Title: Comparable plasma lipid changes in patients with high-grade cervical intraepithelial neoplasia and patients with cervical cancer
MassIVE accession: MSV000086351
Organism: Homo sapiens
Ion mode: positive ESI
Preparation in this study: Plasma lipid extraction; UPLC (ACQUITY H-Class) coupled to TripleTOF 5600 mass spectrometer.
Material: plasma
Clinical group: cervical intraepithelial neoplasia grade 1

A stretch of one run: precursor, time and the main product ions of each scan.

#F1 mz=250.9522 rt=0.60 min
(59.049 5) (59.057 5) (98.985 11) (117.095 11) (167.057 5)
(174.994 11) (232.940 11) (250.952 100) (250.956 72)

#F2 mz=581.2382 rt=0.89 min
(167.097 4) (283.099 21) (283.106 25) (283.114 13) (295.103 17)
(295.113 13) (581.230 54) (581.241 100)

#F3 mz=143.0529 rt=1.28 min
(59.061 24) (59.069 49) (84.081 100) (101.012 76) (101.105 100)
(102.092 49) (125.025 49) (143.053 24)

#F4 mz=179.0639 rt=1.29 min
(58.065 32) (59.062 32) (62.990 32) (89.055 32) (91.062 32)
(98.978 32) (103.955 32) (119.086 32) (119.982 32) (120.046 32)
(120.981 32) (161.058 64) (179.060 100)

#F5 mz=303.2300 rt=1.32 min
(57.076 4) (175.146 9) (189.165 14) (197.131 9) (220.969 14)
(229.189 14) (233.148 9) (261.180 9) (267.197 4) (283.111 4)
(284.937 4) (284.992 4) (285.212 14) (285.236 9) (286.141 4)
(286.162 4) (286.191 4) (286.244 4) (303.231 100)

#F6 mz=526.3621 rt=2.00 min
(468.294 61) (468.306 100) (468.328 61) (509.389 80) (509.405 80)
(526.358 61) (526.368 61)

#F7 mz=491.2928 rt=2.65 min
(135.081 3) (379.170 6) (435.218 12) (435.230 12) (435.238 15)
(491.286 87) (491.296 100)

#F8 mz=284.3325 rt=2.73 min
(71.087 5) (88.114 11) (239.142 28) (239.153 17) (284.330 83)
(284.334 100)

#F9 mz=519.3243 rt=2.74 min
(59.066 7) (458.816 7) (459.149 7) (459.191 7) (459.258 7)
(519.326 100)

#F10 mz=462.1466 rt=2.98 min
(147.062 11) (341.011 22) (341.021 22) (429.077 11) (429.086 39)
(429.091 22) (429.103 17) (445.101 22) (445.113 72) (445.125 55)
(445.137 39) (462.148 100)

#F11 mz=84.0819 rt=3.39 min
(84.054 5) (84.080 90) (84.083 100) (84.087 47)

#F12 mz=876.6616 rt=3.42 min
(157.079 3) (510.365 3) (816.182 3) (816.542 3) (820.426 3)
(832.449 3) (832.636 3) (859.633 7) (876.651 90) (876.660 86)
(876.672 100)

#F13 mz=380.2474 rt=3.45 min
(89.067 10) (102.127 30) (102.131 40) (195.120 20) (251.086 20)
(321.204 80) (321.214 100) (339.197 20) (380.250 100)

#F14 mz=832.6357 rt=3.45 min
(161.121 2) (177.113 2) (832.632 100) (832.640 89)

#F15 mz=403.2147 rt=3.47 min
(59.063 4) (300.995 4) (309.017 4) (319.178 4) (321.201 4)
(321.216 9) (403.214 100)

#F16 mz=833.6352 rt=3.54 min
(569.267 7) (587.822 7) (729.517 7) (737.004 7) (744.553 7)
(755.744 7) (771.097 7) (771.780 7) (772.581 7) (773.650 7)
(773.933 7) (775.183 7) (779.122 7) (789.763 7) (831.527 14)
(833.627 99) (833.639 100)

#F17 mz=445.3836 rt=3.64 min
(59.057 14) (59.064 100) (341.013 28) (429.079 28)

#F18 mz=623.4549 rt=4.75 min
(59.060 8) (59.066 8) (621.516 12) (623.451 100) (623.462 72)

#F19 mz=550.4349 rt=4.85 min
(59.060 7) (490.279 14) (541.885 14) (541.898 28) (541.911 28)
(548.688 14) (550.430 100)

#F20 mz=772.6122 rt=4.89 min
(133.082 4) (536.819 4) (668.955 4) (709.335 4) (709.843 4)
(710.016 4) (710.675 4) (710.776 4) (710.837 4) (710.920 4)
(711.093 4) (711.828 4) (755.597 8) (770.197 13) (772.602 100)
(772.614 70)

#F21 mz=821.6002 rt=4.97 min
(400.985 5) (552.823 5) (759.654 5) (760.281 5) (760.892 5)
(762.011 5) (769.279 5) (769.342 5) (777.747 5) (778.173 5)
(780.401 5) (816.643 10) (821.589 100) (821.601 69)

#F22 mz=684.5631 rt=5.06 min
(88.110 5) (667.541 9) (684.553 100) (684.561 71) (684.568 71)

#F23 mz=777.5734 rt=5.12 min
(175.089 5) (572.288 5) (633.329 5) (652.047 5) (668.555 5)
(671.221 5) (674.002 5) (681.911 5) (697.757 5) (705.421 5)
(715.733 5) (715.862 5) (717.166 5) (717.787 5) (718.953 5)
(719.529 5) (733.689 5) (777.568 89) (777.580 100)

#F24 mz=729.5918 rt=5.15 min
(177.114 2) (684.512 3) (712.547 5) (729.597 100)

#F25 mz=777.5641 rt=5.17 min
(161.079 5) (441.504 5) (448.972 5) (595.827 5) (651.827 5)
(656.395 5) (665.760 5) (671.789 5) (673.845 5) (696.127 5)
(715.069 5) (715.420 5) (715.964 5) (716.119 5) (716.702 5)
(717.197 5) (777.561 100) (777.569 61)

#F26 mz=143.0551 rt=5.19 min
(82.996 39) (84.081 61) (84.085 100) (101.006 80) (101.014 39)
(101.105 100) (101.108 80) (101.954 39) (102.088 39) (102.095 61)
(143.056 39)

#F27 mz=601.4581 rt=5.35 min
(245.186 5) (592.920 11) (599.589 11) (601.452 84) (601.459 79)
(601.466 100)

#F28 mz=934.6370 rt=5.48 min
(415.204 5) (527.315 5) (749.411 11) (758.948 5) (767.869 5)
(768.777 5) (791.349 5) (800.081 5) (805.465 5) (805.794 5)
(812.800 5) (924.788 5) (934.632 100) (934.650 95)

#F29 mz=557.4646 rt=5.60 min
(239.142 8) (286.219 8) (548.906 25) (557.456 100) (557.463 41)

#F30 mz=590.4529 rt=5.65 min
(104.109 5) (173.106 5) (323.296 5) (323.657 5) (324.275 5)
(343.963 5) (387.990 5) (414.338 5) (461.804 5) (466.751 5)
(467.808 5) (486.862 5) (486.894 5) (503.006 5) (505.805 5)
(590.453 100)

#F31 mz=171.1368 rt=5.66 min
(57.033 50) (57.073 50) (72.043 100) (72.048 100) (83.092 50)
(84.081 50) (89.070 50) (89.117 50) (111.091 100)

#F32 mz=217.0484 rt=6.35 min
(98.974 24) (158.006 62) (158.012 100) (217.048 62)

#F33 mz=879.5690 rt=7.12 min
(184.073 5) (805.561 10) (817.859 5) (818.105 5) (819.621 5)
(819.949 5) (826.195 5) (827.081 5) (879.562 79) (879.574 100)

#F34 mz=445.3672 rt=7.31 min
(59.061 14) (59.068 14) (289.275 9) (427.357 14) (428.380 14)
(445.366 100)

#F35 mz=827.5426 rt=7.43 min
(499.791 6) (550.486 26) (550.509 20) (764.118 13) (810.489 13)
(810.513 26) (810.525 33) (827.532 99) (827.540 100) (827.548 86)

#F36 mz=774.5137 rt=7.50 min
(184.075 5) (772.106 9) (774.503 100) (774.510 48) (774.522 76)

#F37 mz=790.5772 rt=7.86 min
(184.069 6) (732.512 9) (732.524 11) (732.535 14) (732.543 11)
(732.554 17) (732.570 11) (790.566 56) (790.582 100)

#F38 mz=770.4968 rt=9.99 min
(769.565 10) (770.071 10) (770.471 20) (770.483 50) (770.494 71)
(770.506 100) (770.518 70) (770.561 71) (770.569 67) (770.581 57)
(770.588 61) (770.596 67) (770.604 50) (770.616 40) (770.624 31)
(770.698 5)

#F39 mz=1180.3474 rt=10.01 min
(806.565 18) (1180.349 100)

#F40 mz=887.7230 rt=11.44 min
(786.581 42) (786.589 47) (786.597 100) (786.605 63) (786.633 37)
(843.561 26) (887.713 26)

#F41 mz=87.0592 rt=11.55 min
(59.050 6) (59.061 6) (59.066 3) (59.980 3) (69.031 3)
(70.026 3) (87.056 100)

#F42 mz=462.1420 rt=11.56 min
(341.018 35) (429.076 24) (429.082 41) (429.097 47) (445.103 35)
(445.109 76) (445.118 100) (445.124 88) (445.136 35) (445.145 24)
(462.138 76) (462.144 76)

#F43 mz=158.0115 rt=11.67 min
(97.994 7) (98.973 46) (98.976 100) (99.007 2) (99.023 2)
(102.095 4) (158.013 69)

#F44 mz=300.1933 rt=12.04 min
(133.080 8) (177.111 8) (283.172 68) (283.177 100) (283.201 8)
(283.265 4) (284.060 4) (300.195 32)

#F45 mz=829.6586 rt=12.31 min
(771.537 20) (771.592 33) (771.604 26) (771.616 53) (829.659 100)

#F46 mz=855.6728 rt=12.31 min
(796.599 12) (797.568 12) (797.592 46) (797.600 42) (797.608 92)
(797.616 100) (797.628 63) (797.648 42) (797.656 21) (797.664 25)
(855.665 81) (855.673 84)

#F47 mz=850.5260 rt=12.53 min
(790.478 46) (790.494 100) (790.510 100) (790.521 82) (850.523 100)
(850.536 82)

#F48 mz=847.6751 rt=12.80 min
(788.611 22) (789.579 22) (789.595 57) (789.611 85) (789.623 92)
(789.647 42) (847.665 100) (847.681 99)

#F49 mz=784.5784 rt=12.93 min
(784.427 6) (784.487 6) (784.522 9) (784.534 21) (784.554 72)
(784.566 96) (784.586 82) (784.594 100) (784.606 64) (784.617 39)
(784.629 18) (784.641 12) (784.653 6) (784.962 3)

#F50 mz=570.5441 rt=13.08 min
(239.157 50) (265.149 50) (489.000 50) (553.447 100)

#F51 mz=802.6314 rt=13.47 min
(60.069 4) (742.433 4) (742.656 4) (744.394 4) (756.578 4)
(771.269 4) (802.627 100) (802.635 59) (802.643 41)
